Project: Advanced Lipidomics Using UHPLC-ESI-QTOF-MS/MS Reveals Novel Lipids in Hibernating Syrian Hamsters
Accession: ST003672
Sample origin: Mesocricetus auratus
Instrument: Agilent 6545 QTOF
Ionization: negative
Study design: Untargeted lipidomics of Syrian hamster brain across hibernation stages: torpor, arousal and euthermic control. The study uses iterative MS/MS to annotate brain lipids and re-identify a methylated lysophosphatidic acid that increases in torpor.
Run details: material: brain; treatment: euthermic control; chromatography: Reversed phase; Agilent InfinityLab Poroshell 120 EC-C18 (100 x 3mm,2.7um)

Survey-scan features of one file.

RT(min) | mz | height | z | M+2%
13.61 | 905.828 | 2.5e3 | - | -
13.61 | 364.974 | 7.3e2 | - | -
13.62 | 483.305 | 7.6e2 | - | -
13.63 | 402.998 | 1.3e3 | - | -
13.64 | 413.038 | 9.4e2 | - | -
13.64 | 591.020 | 9.1e2 | - | -
13.64 | 137.024 | 7.3e2 | - | -
13.65 | 475.405 | 9.3e2 | - | -
13.65 | 906.839 | 1.8e3 | 1 | -
13.69 | 566.993 | 7.2e2 | - | -
13.70 | 181.009 | 8.2e2 | - | -
13.70 | 704.986 | 7.7e2 | - | -
13.71 | 446.963 | 9.6e2 | - | -
13.71 | 417.209 | 7.9e2 | - | -
13.72 | 185.117 | 7.6e2 | - | -
13.73 | 794.759 | 4.4e3 | 1 | 16
13.73 | 890.817 | 1.9e3 | 1 | -
13.73 | 482.320 | 1.4e3 | - | -
13.73 | 797.734 | 1.2e3 | 1 | -
13.74 | 446.977 | 7.3e2 | - | -
13.75 | 1092.937 | 9.3e2 | 1 | -
13.75 | 838.786 | 2.3e3 | 1 | 22
13.75 | 1053.884 | 1.6e3 | 1 | 45
13.76 | 523.330 | 7.3e2 | - | -
13.77 | 225.994 | 7.4e2 | - | -
13.79 | 932.876 | 1.3e3 | 1 | -
13.79 | 787.682 | 7.6e2 | - | -
13.80 | 280.977 | 1.2e3 | - | -
13.82 | 563.575 | 1.6e3 | - | -
13.82 | 734.963 | 9.4e2 | - | -
13.82 | 552.027 | 7.4e2 | - | -
13.85 | 341.198 | 1.2e3 | - | -
13.85 | 892.833 | 1.0e3 | 1 | -
13.86 | 920.864 | 1.3e3 | - | -
13.86 | 353.202 | 1.2e3 | - | -
13.86 | 936.860 | 1.1e3 | - | -
13.87 | 450.330 | 2.1e3 | - | -
13.89 | 699.477 | 1.1e3 | - | -
13.89 | 921.867 | 9.3e2 | - | -
13.89 | 309.172 | 1.9e3 | - | -
13.89 | 1025.043 | 9.7e2 | - | -
13.89 | 537.029 | 7.6e2 | - | -
13.90 | 773.002 | 1.2e3 | - | -
13.91 | 482.319 | 1.4e3 | - | -
13.91 | 495.441 | 9.1e2 | - | -
13.91 | 461.335 | 7.8e2 | - | -
13.92 | 138.019 | 8.4e2 | - | -
13.93 | 341.201 | 1.0e3 | - | -
13.93 | 157.086 | 7.9e2 | - | -
13.93 | 483.307 | 7.7e2 | - | -
13.94 | 118.040 | 9.4e2 | - | -
13.94 | 321.209 | 8.1e2 | - | -
13.95 | 808.775 | 1.9e3 | 1 | -
13.96 | 446.969 | 9.1e2 | - | -
13.96 | 852.802 | 8.1e2 | - | -
13.96 | 591.016 | 7.3e2 | - | -
13.97 | 199.169 | 1.4e3 | - | -
13.97 | 820.775 | 1.1e3 | - | -
13.98 | 778.594 | 8.8e2 | - | -
13.98 | 483.312 | 7.5e2 | - | -
13.98 | 634.019 | 7.2e2 | - | -
13.99 | 778.596 | 1.0e3 | - | -
13.99 | 890.817 | 9.2e2 | 1 | -
14.02 | 319.015 | 1.0e3 | - | -
14.02 | 266.150 | 8.4e2 | - | -
14.02 | 340.329 | 8.4e2 | - | -
14.02 | 665.247 | 7.3e2 | - | -
14.04 | 832.932 | 7.5e2 | - | -
14.04 | 582.369 | 7.4e2 | 1 | -
14.05 | 119.946 | 1.1e3 | - | -
14.06 | 801.012 | 7.8e2 | - | -
14.08 | 933.860 | 1.7e3 | 1 | -
14.09 | 906.848 | 1.0e3 | 1 | -
14.09 | 577.591 | 9.4e2 | 1 | -
14.09 | 181.991 | 7.7e2 | - | -
14.10 | 935.878 | 7.5e2 | - | -
14.11 | 498.992 | 7.4e2 | - | -
14.12 | 950.876 | 8.7e2 | 1 | -
14.14 | 359.186 | 1.0e3 | - | -
14.15 | 257.238 | 3.0e3 | - | -
14.17 | 965.998 | 1.1e3 | - | -
14.18 | 1079.977 | 1.0e3 | - | -
14.19 | 139.005 | 8.4e2 | - | -
14.19 | 446.962 | 8.0e2 | - | -
14.19 | 277.027 | 1.9e3 | - | -
14.19 | 1158.883 | 1.1e3 | 1 | 54
14.20 | 822.790 | 2.4e3 | 1 | -
14.22 | 297.242 | 2.5e3 | - | -
14.22 | 137.025 | 7.2e2 | - | -
14.23 | 444.983 | 1.8e3 | - | -
14.23 | 1132.867 | 1.3e3 | 1 | 48
14.24 | 818.951 | 7.6e2 | - | -
14.24 | 759.999 | 7.5e2 | - | -
14.24 | 288.994 | 7.4e2 | - | -
14.28 | 482.297 | 1.1e3 | - | -
14.29 | 433.317 | 1.2e3 | - | -
14.30 | 417.209 | 8.0e2 | - | -
14.32 | 949.898 | 7.8e2 | - | -
14.33 | 241.179 | 7.3e2 | - | -
14.34 | 920.864 | 1.3e3 | - | -
